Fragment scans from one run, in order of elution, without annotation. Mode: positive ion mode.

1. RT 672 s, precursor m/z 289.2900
108.146 (57) 119.142 (96) 183.824 (56) 202.215 (74) 215.251 (100) 229.162 (33) 257.115 (62) 259.231 (90) 261.143 (69) 272.892 (53)

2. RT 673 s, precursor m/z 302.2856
104.101 (26) 131.121 (19) 132.109 (80) 158.170 (11) 173.138 (13) 183.162 (22) 201.137 (100) 202.137 (41) 246.259 (15) 285.283 (25)

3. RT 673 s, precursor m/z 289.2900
89.123 (49) 107.139 (100) 119.081 (9) 189.140 (7) 201.238 (6) 206.177 (5) 217.208 (5) 257.134 (10) 258.281 (6) 260.970 (4)

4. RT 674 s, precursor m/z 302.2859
104.116 (31) 131.129 (19) 132.138 (85) 158.183 (12) 173.173 (14) 183.181 (23) 201.162 (100) 202.164 (44) 246.297 (18) 285.308 (26)

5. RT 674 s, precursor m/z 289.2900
103.133 (18) 107.129 (100) 118.113 (14) 145.165 (5) 188.218 (6) 189.204 (8) 230.274 (5) 243.246 (9) 257.202 (6) 261.172 (5)

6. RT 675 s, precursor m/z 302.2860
104.089 (30) 131.112 (22) 132.089 (86) 158.148 (13) 173.108 (13) 183.149 (23) 201.128 (100) 202.158 (45) 246.287 (17) 285.265 (23)

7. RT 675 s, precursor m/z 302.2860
104.102 (28) 131.147 (19) 132.112 (87) 158.170 (12) 173.123 (12) 183.142 (23) 201.186 (100) 202.149 (42) 246.272 (17) 285.280 (20)

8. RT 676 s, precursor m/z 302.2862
104.101 (28) 131.115 (20) 132.113 (85) 158.118 (12) 173.104 (13) 183.135 (20) 201.141 (100) 202.107 (38) 246.237 (16) 285.263 (17)

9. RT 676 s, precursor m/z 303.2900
132.158 (100) 133.131 (10) 150.138 (8) 158.174 (16) 173.188 (10) 176.175 (11) 183.174 (16) 201.173 (72) 202.162 (45) 246.301 (11)

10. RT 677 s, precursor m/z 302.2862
104.101 (31) 131.131 (24) 132.109 (94) 158.164 (13) 173.145 (13) 183.173 (22) 201.151 (100) 202.154 (46) 246.280 (17) 285.343 (15)

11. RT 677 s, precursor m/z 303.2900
132.150 (100) 133.134 (9) 150.150 (8) 158.179 (16) 173.180 (9) 176.180 (12) 183.169 (15) 201.182 (68) 202.184 (42) 246.275 (12)

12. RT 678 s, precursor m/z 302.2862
103.102 (13) 104.069 (29) 131.085 (24) 132.080 (100) 158.137 (14) 173.136 (12) 183.108 (22) 201.152 (100) 202.146 (42) 246.230 (18)

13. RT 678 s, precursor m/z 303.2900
103.139 (14) 104.115 (36) 131.134 (26) 132.118 (100) 158.148 (17) 176.134 (12) 183.169 (14) 201.144 (67) 202.122 (40) 246.238 (11)

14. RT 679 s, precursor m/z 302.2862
103.082 (15) 104.081 (31) 131.123 (25) 132.098 (100) 158.127 (16) 176.144 (13) 183.126 (19) 201.127 (94) 202.132 (42) 246.259 (15)

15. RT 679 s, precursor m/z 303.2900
132.156 (100) 133.106 (10) 150.168 (7) 158.180 (15) 173.198 (8) 176.207 (11) 183.166 (14) 201.202 (59) 202.177 (37) 246.312 (10)

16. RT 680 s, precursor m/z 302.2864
103.116 (14) 104.118 (33) 131.167 (25) 132.144 (100) 158.165 (18) 173.183 (12) 183.186 (18) 201.163 (84) 202.153 (37) 246.308 (17)

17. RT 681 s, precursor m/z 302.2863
103.087 (13) 104.088 (31) 131.108 (28) 132.093 (100) 173.147 (10) 176.147 (12) 183.139 (19) 201.167 (71) 202.116 (31) 246.270 (12)

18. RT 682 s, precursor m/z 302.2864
103.109 (13) 104.106 (38) 131.091 (29) 132.117 (100) 158.182 (17) 176.151 (13) 183.134 (17) 201.166 (72) 202.154 (37) 246.301 (13)

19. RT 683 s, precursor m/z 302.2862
103.103 (14) 104.115 (36) 131.115 (24) 132.095 (100) 158.169 (13) 183.226 (19) 201.160 (83) 202.151 (40) 246.255 (16) 284.318 (14)

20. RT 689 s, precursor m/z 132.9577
87.104 (12) 88.116 (5) 88.974 (99) 89.941 (3) 91.054 (7) 101.025 (100) 103.051 (3) 105.103 (37) 115.091 (2)

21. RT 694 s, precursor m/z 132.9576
87.076 (7) 88.043 (4) 88.997 (99) 90.086 (3) 91.074 (5) 101.041 (100) 105.081 (24)

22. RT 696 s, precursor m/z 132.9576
86.998 (7) 88.047 (3) 88.975 (100) 90.033 (4) 91.106 (5) 101.021 (97) 105.061 (25)

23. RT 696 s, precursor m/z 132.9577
87.079 (6) 88.031 (6) 88.993 (100) 90.098 (3) 101.037 (97) 103.084 (2) 105.093 (25) 119.096 (3)

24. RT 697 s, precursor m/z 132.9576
89.003 (76) 90.016 (3) 101.043 (100) 105.112 (25) 119.111 (3)

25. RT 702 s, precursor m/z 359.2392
185.188 (26) 299.128 (100) 303.259 (20) 313.329 (25) 314.344 (14) 315.250 (27) 323.379 (14) 327.217 (64) 331.342 (10) 341.376 (87)

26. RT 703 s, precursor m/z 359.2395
167.135 (11) 185.229 (45) 247.197 (12) 269.326 (12) 299.221 (100) 303.224 (26) 313.167 (38) 314.179 (11) 315.317 (21) 341.321 (75)

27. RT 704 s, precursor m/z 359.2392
167.174 (10) 185.108 (45) 285.041 (13) 299.079 (100) 309.321 (10) 313.323 (24) 315.253 (12) 323.233 (9) 341.336 (91) 344.330 (11)

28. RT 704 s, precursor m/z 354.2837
119.112 (2) 175.164 (100) 337.232 (29)

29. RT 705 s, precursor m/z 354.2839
103.083 (100) 175.082 (83) 337.310 (22)

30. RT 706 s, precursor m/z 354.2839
103.116 (100) 175.103 (82) 337.235 (23)

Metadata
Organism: Homo sapiens
Mass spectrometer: LTQ Orbitrap Velos (Thermo Scientific)
Sample: material: maternal plasma
Data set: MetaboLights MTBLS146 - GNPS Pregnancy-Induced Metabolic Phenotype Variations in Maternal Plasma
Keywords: Homo sapiens
MassIVE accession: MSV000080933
